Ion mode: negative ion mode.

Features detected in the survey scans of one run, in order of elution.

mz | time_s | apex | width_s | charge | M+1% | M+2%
134.895 | 1033 | 7.1e0 | 6 | - | - | -
118.928 | 1033 | 6.1e0 | 6 | - | - | -
162.862 | 1033 | 6.1e0 | 12 | - | - | -
132.929 | 1034 | 1.3e1 | 7 | - | - | -
113.992 | 1034 | 9.7e0 | 18 | - | - | -
927.245 | 1034 | 6.1e0 | 3 | - | - | -
447.628 | 1034 | 5.1e0 | 10 | - | - | -
255.804 | 1034 | 4.1e0 | 9 | - | - | -
216.836 | 1035 | 1.3e1 | 10 | - | - | -
107.936 | 1035 | 7.1e0 | 14 | - | - | -
242.820 | 1035 | 6.1e0 | 11 | - | - | -
225.800 | 1035 | 5.6e0 | 11 | - | - | -
262.784 | 1036 | 1.3e1 | 13 | - | - | -
380.697 | 1036 | 8.8e0 | 8 | - | - | -
269.791 | 1036 | 8.1e0 | 7 | - | - | -
267.786 | 1037 | 9.1e0 | 6 | - | - | -
581.503 | 1037 | 2.0e0 | 7 | - | - | -
330.785 | 1038 | 1.1e1 | 9 | - | - | -
155.881 | 1038 | 1.1e1 | 13 | - | - | -
358.712 | 1038 | 6.1e0 | 12 | - | - | -
152.920 | 1038 | 5.1e0 | 11 | - | - | -
310.791 | 1039 | 1.3e1 | 13 | - | - | -
191.863 | 1039 | 9.1e0 | 9 | - | - | -
316.729 | 1040 | 9.1e0 | 12 | - | - | -
178.872 | 1040 | 8.2e0 | 8 | - | - | -
184.001 | 1040 | 4.1e0 | 9 | - | - | -
419.714 | 1041 | 6.1e0 | 8 | - | - | -
342.715 | 1041 | 5.1e0 | 9 | - | - | -
926.249 | 1042 | 1.4e1 | 11 | - | - | -
132.997 | 1042 | 9.1e0 | 16 | - | - | -
197.851 | 1042 | 7.1e0 | 11 | - | - | -
150.923 | 1043 | 1.1e1 | 16 | - | - | -
152.923 | 1043 | 8.1e0 | 6 | - | - | -
517.618 | 1043 | 4.1e0 | 13 | - | - | -
207.864 | 1045 | 1.1e1 | 12 | - | - | -
105.938 | 1045 | 6.1e0 | 7 | - | - | -
403.671 | 1046 | 1.6e1 | 10 | - | - | -
241.855 | 1046 | 1.4e1 | 9 | - | - | -
132.927 | 1046 | 1.3e1 | 4 | - | - | -
280.806 | 1046 | 1.1e1 | 8 | - | - | -
125.905 | 1047 | 1.0e1 | 12 | - | - | -
310.743 | 1047 | 9.5e0 | 7 | - | - | -
190.870 | 1047 | 4.1e0 | 7 | - | - | -
195.856 | 1048 | 9.1e0 | 12 | - | - | -
316.721 | 1048 | 6.1e0 | 13 | - | - | -
407.655 | 1048 | 6.1e0 | 7 | - | - | -
125.932 | 1049 | 1.0e1 | 15 | - | - | -
113.988 | 1049 | 7.1e0 | 10 | - | - | -
341.757 | 1049 | 5.1e0 | 6 | - | - | -
108.939 | 1049 | 4.1e0 | 13 | - | - | -
330.791 | 1050 | 9.1e0 | 9 | - | - | -
132.993 | 1051 | 1.0e1 | 31 | - | - | -
144.881 | 1051 | 9.1e0 | 17 | - | - | -
142.886 | 1051 | 7.1e0 | 7 | - | - | -
425.111 | 1051 | 5.1e0 | 9 | - | - | -
405.666 | 1052 | 1.3e1 | 10 | - | - | -
221.804 | 1052 | 7.1e0 | 6 | - | - | -
191.871 | 1053 | 7.8e0 | 10 | - | - | -
107.938 | 1054 | 5.1e0 | 7 | - | - | -
200.863 | 1055 | 1.4e1 | 11 | - | - | -
390.708 | 1055 | 1.0e1 | 7 | - | - | -
492.613 | 1055 | 8.1e0 | 12 | - | - | -
168.992 | 1055 | 7.1e0 | 15 | - | - | -
262.785 | 1056 | 1.5e1 | 4 | - | - | -
201.859 | 1056 | 8.1e0 | 10 | - | - | -
130.878 | 1056 | 4.1e0 | 6 | - | - | -
368.967 | 1058 | 1.1e1 | 8 | - | - | -
485.296 | 1059 | 1.6e1 | 9 | - | - | -
399.729 | 1060 | 8.7e0 | 8 | - | - | -
125.904 | 1061 | 1.5e1 | 8 | - | - | -
691.532 | 1061 | 1.0e1 | 9 | - | - | -
396.701 | 1061 | 7.1e0 | 7 | - | - | -
110.933 | 1061 | 5.1e0 | 5 | - | - | -
926.230 | 1062 | 1.3e1 | 12 | - | - | -
381.744 | 1062 | 1.2e1 | 9 | - | - | -
385.730 | 1063 | 1.4e1 | 7 | - | - | -
792.858 | 1064 | 1.2e1 | 7 | - | - | -
546.837 | 1064 | 5.7e0 | 9 | - | - | -
101.935 | 1065 | 1.4e1 | 7 | - | - | -
630.709 | 1078 | 1.5e1 | 7 | - | - | -
909.396 | 1080 | 1.5e1 | 10 | - | - | -
259.831 | 1081 | 1.6e1 | 5 | - | - | -
647.621 | 1082 | 1.3e1 | 10 | - | - | -
245.820 | 1084 | 1.5e1 | 18 | - | - | -
243.817 | 1084 | 1.5e1 | 7 | - | - | -
612.596 | 1086 | 1.4e1 | 8 | - | - | -
233.821 | 1087 | 1.5e1 | 25 | - | - | -
305.870 | 1091 | 9.2e0 | 6 | - | - | -
188.892 | 1092 | 1.6e1 | 11 | - | - | -
298.789 | 1092 | 1.6e1 | 8 | - | - | -
508.722 | 1093 | 1.2e1 | 7 | - | - | -
184.893 | 1096 | 1.6e1 | 14 | - | - | -
321.756 | 1096 | 1.6e1 | 9 | - | - | -
220.831 | 1096 | 1.5e1 | 20 | - | - | -
391.795 | 1096 | 1.5e1 | 7 | - | - | -
215.828 | 1097 | 1.6e1 | 18 | - | - | -
389.819 | 1097 | 1.0e1 | 10 | - | - | -
366.735 | 1099 | 1.5e1 | 6 | - | - | -
405.732 | 1100 | 1.4e1 | 4 | - | - | -
289.777 | 1102 | 1.2e1 | 8 | - | - | -
454.703 | 1103 | 1.2e1 | 8 | - | - | -
696.507 | 1103 | 7.1e0 | 7 | - | - | -
322.760 | 1103 | 7.1e0 | 12 | - | - | -
680.576 | 1104 | 7.1e0 | 8 | - | - | -
261.833 | 1105 | 1.6e1 | 9 | - | - | -
633.561 | 1105 | 1.0e1 | 8 | - | - | -
535.652 | 1105 | 8.5e0 | 7 | - | - | -
148.902 | 1106 | 1.0e1 | 17 | - | - | -
260.833 | 1107 | 1.3e1 | 11 | - | - | -
142.899 | 1107 | 1.0e1 | 7 | - | - | -
521.687 | 1108 | 1.2e1 | 7 | - | - | -
715.590 | 1108 | 8.1e0 | 6 | - | - | -
528.689 | 1110 | 6.1e0 | 7 | - | - | -
262.820 | 1111 | 1.1e1 | 7 | - | - | -
192.891 | 1111 | 8.1e0 | 7 | - | - | -
513.639 | 1112 | 1.1e1 | 6 | - | - | -
632.596 | 1112 | 1.0e1 | 8 | - | - | -
340.860 | 1112 | 9.1e0 | 9 | - | - | -
552.637 | 1112 | 7.1e0 | 11 | - | - | -
394.843 | 1113 | 1.2e1 | 5 | - | - | -
187.894 | 1113 | 1.0e1 | 15 | - | - | -
188.891 | 1113 | 1.0e1 | 6 | - | - | -
338.864 | 1114 | 8.1e0 | 8 | - | - | -
243.814 | 1114 | 7.1e0 | 6 | - | - | -
407.724 | 1114 | 6.1e0 | 12 | - | - | -
406.707 | 1115 | 1.0e1 | 12 | - | - | -
235.924 | 1115 | 6.1e0 | 9 | - | - | -
553.609 | 1116 | 1.0e1 | 9 | - | - | -
324.749 | 1117 | 8.1e0 | 7 | - | - | -
393.836 | 1118 | 1.5e1 | 8 | - | - | -
144.903 | 1118 | 1.2e1 | 7 | - | - | -
145.900 | 1120 | 1.4e1 | 39 | - | - | -
416.764 | 1120 | 1.0e1 | 6 | - | - | -
222.827 | 1120 | 8.1e0 | 7 | - | - | -
216.832 | 1121 | 1.6e1 | 20 | - | - | -
187.890 | 1121 | 7.1e0 | 6 | - | - | -
364.716 | 1122 | 1.3e1 | 7 | - | - | -
494.755 | 1122 | 1.0e1 | 7 | - | - | -
358.726 | 1123 | 1.5e1 | 8 | - | - | -
148.906 | 1124 | 1.3e1 | 11 | - | - | -
103.925 | 1124 | 9.1e0 | 5 | - | - | -
215.828 | 1124 | 9.1e0 | 10 | - | - | -
270.871 | 1125 | 7.1e0 | 8 | - | - | -
361.727 | 1127 | 1.2e1 | 8 | - | - | -
365.726 | 1128 | 1.1e1 | 9 | - | - | -
673.591 | 1128 | 1.0e1 | 8 | - | - | -
525.708 | 1128 | 9.1e0 | 9 | - | - | -
220.833 | 1129 | 1.3e1 | 15 | - | - | -
458.677 | 1129 | 5.1e0 | 11 | - | - | -
214.831 | 1131 | 1.0e1 | 11 | - | - | -
481.694 | 1132 | 9.1e0 | 11 | - | - | -
115.920 | 1132 | 8.1e0 | 9 | - | - | -
300.798 | 1133 | 1.6e1 | 9 | - | - | -
116.930 | 1134 | 1.4e1 | 5 | - | - | -
148.907 | 1134 | 7.6e0 | 11 | - | - | -
257.835 | 1135 | 6.6e0 | 15 | - | - | -
100.935 | 1135 | 6.1e0 | 12 | - | - | -
485.660 | 1137 | 5.1e0 | 4 | - | - | -
455.706 | 1137 | 5.1e0 | 10 | - | - | -
184.894 | 1138 | 9.1e0 | 16 | - | - | -
488.777 | 1138 | 5.1e0 | 5 | - | - | -
222.840 | 1138 | 5.0e0 | 12 | - | - | -
247.942 | 1139 | 1.5e1 | 4 | - | - | -
217.862 | 1140 | 9.5e0 | 9 | - | - | -
102.951 | 1141 | 1.5e1 | 13 | - | - | -
190.890 | 1141 | 1.0e1 | 7 | - | - | -
449.757 | 1141 | 7.1e0 | 6 | - | - | -
187.945 | 1141 | 7.1e0 | 9 | - | - | -
509.776 | 1141 | 4.1e0 | 8 | - | - | -
791.449 | 1141 | 3.0e0 | 8 | - | - | -
389.824 | 1142 | 6.1e0 | 7 | - | - | -
263.829 | 1142 | 5.1e0 | 6 | - | - | -
364.717 | 1143 | 1.0e1 | 7 | - | - | -
103.921 | 1144 | 9.1e0 | 14 | - | - | -
350.871 | 1145 | 6.1e0 | 11 | - | - | -
268.808 | 1145 | 4.7e0 | 7 | - | - | -
218.834 | 1146 | 1.5e1 | 8 | - | - | -
365.732 | 1146 | 1.2e1 | 11 | - | - | -
148.903 | 1147 | 1.1e1 | 6 | - | - | -
394.831 | 1147 | 1.0e1 | 9 | - | - | -
452.688 | 1147 | 9.1e0 | 5 | - | - | -
362.720 | 1148 | 1.0e1 | 10 | - | - | -
483.684 | 1148 | 5.1e0 | 10 | - | - | -
408.803 | 1148 | 4.1e0 | 9 | - | - | -
344.860 | 1149 | 1.1e1 | 12 | - | - | -
188.892 | 1149 | 1.1e1 | 5 | - | - | -
142.899 | 1149 | 1.0e1 | 11 | - | - | -
586.587 | 1149 | 6.1e0 | 11 | - | - | -
220.829 | 1150 | 1.4e1 | 7 | - | - | -
143.901 | 1150 | 1.4e1 | 42 | - | - | -
406.709 | 1150 | 1.0e1 | 6 | - | - | -
529.673 | 1150 | 6.1e0 | 5 | - | - | -
651.613 | 1150 | 5.1e0 | 5 | - | - | -
611.613 | 1152 | 7.1e0 | 8 | - | - | -
186.890 | 1152 | 7.1e0 | 7 | - | - | -
601.625 | 1152 | 5.9e0 | 7 | - | - | -
145.898 | 1153 | 9.1e0 | 14 | - | - | -
274.866 | 1153 | 8.1e0 | 7 | - | - | -
316.764 | 1153 | 8.0e0 | 8 | - | - | -
439.673 | 1153 | 7.1e0 | 9 | - | - | -
